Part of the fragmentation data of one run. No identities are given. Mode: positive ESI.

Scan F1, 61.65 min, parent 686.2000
mz,intensity
477.0037,8
431.0873,43
430.0894,17
429.0886,19
420.9931,8
402.9831,11
361.0262,100
360.0292,49
359.0287,83
357.0681,50
356.0706,27
355.0703,51
343.0161,40
342.0186,18
341.0182,38
301.0590,10
300.0616,7
299.0623,21
294.3142,5
287.0063,13
286.0095,9
285.0102,22
283.0493,7
281.0520,10
241.0923,9
240.0962,8
239.0952,30
227.0388,10
226.0436,7
225.0433,42
223.0794,12
222.0850,12
221.0845,41
167.0555,16
151.0418,7
149.0451,47

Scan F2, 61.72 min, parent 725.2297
mz,intensity
708.7378,9
707.7633,57
706.6963,58
690.8381,7
689.7139,4
688.7311,7
682.6493,36
681.7301,100
672.1313,4
669.4963,7
667.4829,14
666.6694,23
665.6884,5
664.7167,7
649.4572,4
627.7532,33
626.6489,7
608.8523,28
605.6223,8
601.8064,12
600.7083,16
594.6693,6
583.7444,5
562.6300,8
561.6251,5
459.3612,7
451.3760,8
440.4929,7
412.3626,5
391.4472,5
390.2730,24
386.3031,7
365.3008,10
364.3854,24
351.2959,9
164.0324,4

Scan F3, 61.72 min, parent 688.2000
mz,intensity
479.0017,7
433.0851,23
432.0867,15
431.0871,30
402.9841,9
363.0240,44
362.0269,39
361.0264,100
360.0293,35
359.0327,32
358.0687,24
357.0683,53
356.0710,19
355.0697,16
345.0153,11
344.0159,15
343.0161,41
342.0193,12
341.0184,12
301.0598,17
299.0610,9
287.0074,19
286.0103,9
285.0106,10
241.0916,18
240.0956,9
239.0953,19
227.0396,23
226.0433,13
225.0438,27
223.0808,20
222.0844,9
221.0846,26
167.0564,11
151.0419,18
149.0450,35

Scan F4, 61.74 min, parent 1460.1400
mz,intensity
980.9579,16
953.0853,9
731.8043,3
730.6552,100
712.7499,6
589.7009,13
392.3747,22
367.4001,4
364.2779,11
339.3498,5

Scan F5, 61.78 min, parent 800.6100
mz,intensity
782.8102,5
659.7365,100
658.8113,14
657.7371,5
185.0458,3
184.1009,24

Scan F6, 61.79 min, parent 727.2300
mz,intensity
710.8064,3
709.7383,22
708.7319,27
691.8834,5
684.7242,9
683.7417,29
669.5254,2
668.6974,3
667.7386,5
645.7549,3
628.7698,7
609.8323,4
596.8209,2
589.6872,2
585.7240,4
539.5056,2
488.5569,2
414.5102,8
391.4812,10
390.3087,34
389.6730,3
388.4174,6
365.3424,22
364.3223,100
363.3802,28
339.3922,3
338.3541,5
337.3672,7

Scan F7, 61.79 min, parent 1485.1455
mz,intensity
1412.3485,2
1007.1680,22
1006.2303,6
978.9480,32
955.0238,3
781.4969,3
757.7694,2
756.7722,100
755.8970,20
754.8161,10
753.9097,3
732.6155,4
731.7296,5
730.7590,68
712.8455,3
615.7503,18
590.7654,3
589.7516,12
418.4491,5
393.4038,3
392.3465,22
390.3448,23
367.3926,16
364.3691,5

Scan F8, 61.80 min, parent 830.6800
mz,intensity
813.7111,3
812.8052,50
772.7484,7
771.7004,6
689.8120,2
668.7423,11
650.7915,2
645.7800,22
632.7556,2
184.9935,14
184.0029,100

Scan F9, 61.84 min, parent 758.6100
mz,intensity
740.7189,39
739.7661,5
617.6833,19
420.3533,11
419.3745,19
418.3235,11
393.2843,4
392.2989,61
391.3325,100
390.3325,67
369.3503,15
368.3703,26
367.3764,14
341.3950,3
340.4122,3
184.0262,38

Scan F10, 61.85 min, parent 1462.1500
mz,intensity
1438.0421,3
1326.9216,2
1321.2991,5
1199.9841,3
1009.2089,2
982.9896,18
981.9869,29
955.0450,9
954.0143,5
863.7896,2
732.7056,78
731.7423,100
730.8568,73
730.1681,6
714.8779,4
713.7667,7
712.6911,5
591.7130,22
590.6981,13
589.7727,10
462.3975,3
393.2806,25
392.3867,34
368.4271,3
367.4360,7
364.3354,19
339.4191,6

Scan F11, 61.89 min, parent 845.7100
mz,intensity
827.8125,17
787.7839,3
786.8392,5
661.4421,4
660.7595,100
659.7434,6
184.0472,84

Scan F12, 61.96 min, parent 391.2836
mz,intensity
391.2807,100
293.3030,88
292.3001,11
167.0335,2
149.0232,21
135.1171,3
123.1170,2
121.1013,3
109.1012,4
107.0857,3
95.0857,8
93.0700,4

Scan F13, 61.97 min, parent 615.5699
mz,intensity
607.1512,5
598.6949,14
597.6967,100
596.9721,10
585.7513,3
580.6606,6
579.7460,10
561.7374,3
557.6855,5
555.7318,2
541.7101,3
471.5177,2
360.2672,2
359.3290,4
333.3267,16
311.2855,3
307.3578,3
305.3118,48
271.3419,2
265.3144,5
264.3077,4
263.3212,2
262.3160,2
149.1442,3

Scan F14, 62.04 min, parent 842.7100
mz,intensity
824.8981,5
783.7965,7
680.7867,52
657.6995,100
186.0981,2
185.0073,6
184.0397,25

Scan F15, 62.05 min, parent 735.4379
mz,intensity
718.5836,21
717.8993,19
716.7528,12
637.7876,9
615.7057,7
594.6932,6
593.7050,27
592.8063,3
469.3970,3
396.4439,5
395.4576,10
394.4175,10
393.3701,6
392.4230,2
380.0685,3
379.4243,72
368.3938,2
367.4070,2
366.3528,3
361.4063,26
322.0108,15
185.0617,9
184.0779,100

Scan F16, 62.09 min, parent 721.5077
mz,intensity
704.5525,4
703.7109,5
702.7762,4
606.8259,5
580.7525,10
579.5270,4
371.1244,2
185.0723,11
184.0999,100

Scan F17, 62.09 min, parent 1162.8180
mz,intensity
1145.1486,39
1114.9042,6
1103.1926,14
1045.0533,5
1000.9198,52
1000.1995,14
955.7169,5
910.9769,8
838.9076,35
837.8654,31
836.9425,5
802.8301,8
749.9819,11
713.5712,5
677.3399,11
676.6770,100
675.7188,72
674.8798,39
659.8450,5
658.8118,81
657.8167,72
656.6804,23
645.8824,14
644.4475,5
631.5209,11
602.5171,11
585.8024,10
578.3508,16
573.4470,10
552.4363,11
536.3545,5
534.3281,11
519.1595,6
515.0103,7
426.3703,6
349.4304,5

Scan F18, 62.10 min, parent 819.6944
mz,intensity
801.7828,16
761.6576,2
760.6425,14
634.7776,29
633.7030,4
632.6888,2
184.9655,5
184.0269,100

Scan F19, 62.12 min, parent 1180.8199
mz,intensity
1163.1444,100
1145.1396,24
1123.0067,35
1122.2240,40
1118.4088,32
1099.2723,19
1069.2970,31
1066.3295,24
1057.1139,30
1052.9084,20
940.5731,15
906.9779,24
892.6539,16
853.6036,28
842.5713,25
821.2144,84
799.7482,29
792.6686,16
756.6167,16
696.6708,16
676.8937,14
631.6959,17
604.6561,38
596.5380,25
594.3324,64
578.4579,96
577.3063,90
576.3342,85
570.4830,19
567.2285,57
566.2898,15
551.2899,17
524.5212,14
478.5159,29
424.2575,15
405.3697,16

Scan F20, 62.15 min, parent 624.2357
mz,intensity
370.1220,9
369.1193,5
360.0272,4
359.0259,3
356.0709,7
355.0716,5
314.1153,4
313.1140,4
300.0624,27
299.0618,37
296.1044,23
295.1031,31
285.0102,3
282.0515,12
281.0513,16
240.0953,33
239.0950,61
227.0220,4
226.0429,41
225.0430,100
222.0848,44
221.0843,89
209.0117,3
207.0326,4
168.0549,5
167.0554,21
150.0437,11
149.0450,63

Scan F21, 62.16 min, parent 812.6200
mz,intensity
794.9166,5
754.7466,4
753.6759,29
752.7570,5
725.6445,4
714.7484,3
671.7222,42
629.6487,4
627.6064,5
208.0046,4
184.8177,5
184.0164,100

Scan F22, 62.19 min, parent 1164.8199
mz,intensity
1148.1031,17
1147.0249,100
1129.1271,19
1106.3860,13
1104.9609,20
1103.3442,13
1076.8107,18
1021.3978,12
1004.0448,12
1003.0026,32
1002.0135,12
974.3066,30
887.7445,14
859.7144,12
733.1156,12
678.8873,20
677.8572,48
660.8419,15
659.8680,14
603.7123,32
592.4480,14
582.4542,18
580.4952,43
578.4881,22
576.4150,30
566.5236,21
564.4588,30
562.3796,89
560.2662,18
556.4783,42
554.5085,28
534.2375,13
526.5646,27
482.1962,16
469.6795,20
459.1776,12

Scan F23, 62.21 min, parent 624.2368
mz,intensity
369.1219,15
359.0280,4
355.0696,10
341.0178,2
313.1139,11
299.0620,46
295.1032,47
281.0513,24
239.0950,75
227.0220,4
225.0431,94
221.0845,100
209.0113,4
207.0320,5
167.0556,17
149.0450,52

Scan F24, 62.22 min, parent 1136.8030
mz,intensity
1119.8180,4
1118.9460,17
1096.0416,4
1079.3275,5
978.0469,12
975.0446,24
974.2731,14
972.9836,4
957.0597,4
812.8904,14
811.9318,5
795.0479,5
793.8923,6
662.6200,4
650.7982,100
649.7956,57
648.8217,33
634.8506,14
633.7645,4
632.7526,43
631.8052,35
630.7566,25
620.7866,8
619.7886,12
618.7111,6
550.4321,6
549.5358,5
534.4741,5
533.6870,5
532.3647,4
530.5055,4
524.3904,5
508.3749,5
498.6966,4
436.4529,6
427.7110,6

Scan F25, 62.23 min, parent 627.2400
mz,intensity
610.0424,100
608.7368,92
591.7552,3
590.7458,5
520.2205,5
519.3982,2
446.1830,7
445.2422,4
444.2995,3
372.2324,15
371.2090,15
370.1840,12
369.1862,5
339.3215,5
298.1227,8
297.1374,12
296.1497,13
295.1237,9
224.0661,4
223.0968,10
222.0995,12
221.1095,12

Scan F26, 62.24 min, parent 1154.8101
mz,intensity
1137.2811,48
1136.5796,100
1111.3915,32
1094.0410,35
1089.6044,23
1060.4099,18
1052.9880,27
992.9478,42
932.8214,20
868.5698,20
840.5771,24
830.7371,19
813.7465,61
806.7184,22
798.9355,18
764.5798,17
735.8461,17
694.7523,16
668.9340,20
667.8420,51
604.1672,20
594.3013,85
593.3132,29
578.3354,47
576.2445,28
568.4679,19
566.3966,39
552.3325,49
551.3000,63
550.3751,24
542.3763,16
541.3758,21
518.2084,31
515.3719,21
491.7275,16
434.4688,34

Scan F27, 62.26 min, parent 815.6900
mz,intensity
797.9158,24
186.0632,5
185.0999,22
184.0855,100

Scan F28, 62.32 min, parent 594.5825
mz,intensity
577.4879,13
576.6513,100

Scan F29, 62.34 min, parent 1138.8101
mz,intensity
1121.1941,100
1092.9554,13
1092.3424,14
1078.9519,7
1020.0236,6
958.7880,7
923.9459,9
810.7883,8
800.5616,17
798.9805,7
728.5128,12
652.8627,25
652.0121,35
649.8474,9
622.9415,7
588.6202,12
578.4838,21
577.8203,17
563.3984,13
562.3851,33
556.5806,16
554.4142,18
552.6260,8
549.4724,9
546.5876,16
536.6011,7
535.4779,16
534.3665,29
524.4509,16
522.4557,23
504.1981,9
485.2852,8
401.3545,11
383.7656,14
321.3225,7
270.2028,10

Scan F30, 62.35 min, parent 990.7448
mz,intensity
973.8495,17
972.9232,100
959.9696,7
955.1479,14
928.7900,8
914.9150,8
909.9137,24
897.3977,6
811.0709,9
762.1072,7
760.5010,9
759.7235,9
730.8793,7
692.5015,6
691.5629,7
666.8265,14
652.4764,10
649.8464,8
648.9073,8
605.7751,8
552.0932,6
430.4390,10
406.2025,6
404.2733,17
403.3549,5
400.2289,9
391.4555,6
386.1663,23
385.1343,55
384.2148,79
364.4119,11
358.1515,6
349.8867,6
286.2155,8
278.1171,8
258.1349,28

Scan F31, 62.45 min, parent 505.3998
mz,intensity
497.6068,6
497.0051,4
488.4294,9
487.4850,100
483.8584,3
475.4450,3
469.5394,10
460.5292,3
459.6578,6
451.4261,3
449.4596,4
448.1797,4
447.2206,12
431.4565,5
421.4143,4
419.3036,3
408.3646,4
391.4576,3
386.2813,3
375.4455,3
373.3517,3
364.3446,9
355.2640,3
323.8370,5
311.3716,3
297.1907,3
295.3493,4
283.1465,5
281.0678,12
235.1155,4
193.1286,5
179.1861,4
169.1371,3
167.0936,5
151.1680,4
127.1245,3

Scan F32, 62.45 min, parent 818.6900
mz,intensity
800.7975,45
759.6379,14
677.7684,4
656.7267,4
638.7189,7
633.6903,85
632.6989,5
631.7787,3
186.0309,4
185.0100,20
184.0178,100

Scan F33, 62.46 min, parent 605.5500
mz,intensity
605.5456,93
283.2827,4
266.2578,14
265.2538,27
264.2684,8
252.2683,4
248.2457,6
247.2423,14
177.1635,4
165.1640,8
163.1483,8
153.1277,4
151.1482,9
150.1359,6
149.1325,21
139.1116,4
137.1323,12
136.1202,13
135.1170,43
125.1322,4
124.1203,6
123.1170,29
122.1047,12
121.1012,46
112.1202,4
111.1170,26
111.0805,5
110.1047,9
109.1013,68
107.0857,15
99.0805,5
98.1046,8
97.1014,58
96.0891,15
95.0857,100
93.0700,16

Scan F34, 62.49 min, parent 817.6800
mz,intensity
799.8389,41
632.6753,58
631.7856,5
186.0780,6
185.0135,12
184.0960,100

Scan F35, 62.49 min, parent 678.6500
mz,intensity
667.8679,5
660.6249,18
622.4115,64
566.3475,100
565.3456,17
509.8860,4
356.3022,4
342.9846,5
300.2888,9
282.2784,7
264.2647,7
196.0284,4
184.0734,43

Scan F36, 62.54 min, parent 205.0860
mz,intensity
187.2047,48
178.0941,2
171.1338,6
164.0141,12
163.2053,4
162.1757,8
149.0188,100
147.0235,7
145.1734,17
123.1583,5
121.0537,8
113.1024,5

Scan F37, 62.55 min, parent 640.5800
mz,intensity
640.5748,37
622.6061,44
605.5438,5
604.5981,8
602.8365,4
400.1854,4
372.9143,4
311.2926,9
300.2883,6
297.7476,4
292.2999,32
283.2631,32
282.2802,6
275.2736,4
264.2686,100
255.2320,9
255.0251,4
182.1820,5
146.8088,4
143.9990,4
93.8857,4

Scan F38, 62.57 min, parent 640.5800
mz,intensity
624.5583,4
623.6863,92
622.7664,100
621.8095,7
606.5699,5
605.6929,79
604.8161,6
596.7847,3
582.5532,5
342.3452,3
341.3373,37
340.3543,58
339.3665,31
313.3813,4
284.3062,3
283.3104,15
265.2130,3
264.2828,26

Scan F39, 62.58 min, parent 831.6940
mz,intensity
815.8955,6
814.8578,23
803.9319,7
803.1890,8
774.7412,16
773.6873,8
773.0170,3
691.5957,3
649.7283,4
647.6860,25
633.6847,2
630.7192,2
446.5281,6
355.0169,11
281.0183,3
246.1159,2
184.9267,16
183.9991,100

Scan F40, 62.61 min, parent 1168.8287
mz,intensity
1151.0942,59
1125.9478,12
1125.1638,12
1109.3171,29
1007.2142,33
959.3254,18
927.7887,11
897.2239,14
855.0797,15
807.8868,12
773.0317,11
744.6119,16
688.7982,13
682.8918,100
681.9709,21
664.8026,30
659.6268,12
608.4288,33
606.6862,15
584.3395,10
583.4498,25
582.4818,24
581.4526,14
566.4059,83
565.3132,23
564.3328,46
540.4967,32
536.5034,14
512.3549,11
486.5022,10
468.2267,29
466.3783,15
444.3661,11
440.5279,19
436.3352,12
316.3474,11

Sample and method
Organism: Homo sapiens
Instrument: LTQ Orbitrap Velos
Study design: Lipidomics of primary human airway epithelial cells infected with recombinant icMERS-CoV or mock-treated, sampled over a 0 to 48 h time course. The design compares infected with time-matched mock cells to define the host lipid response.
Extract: MPLEx chloroform/methanol, lipid phase
Method: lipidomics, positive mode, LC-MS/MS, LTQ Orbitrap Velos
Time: 12 h
Material: primary human airway epithelial cells
Treatment: icMERS-CoV infection
Title: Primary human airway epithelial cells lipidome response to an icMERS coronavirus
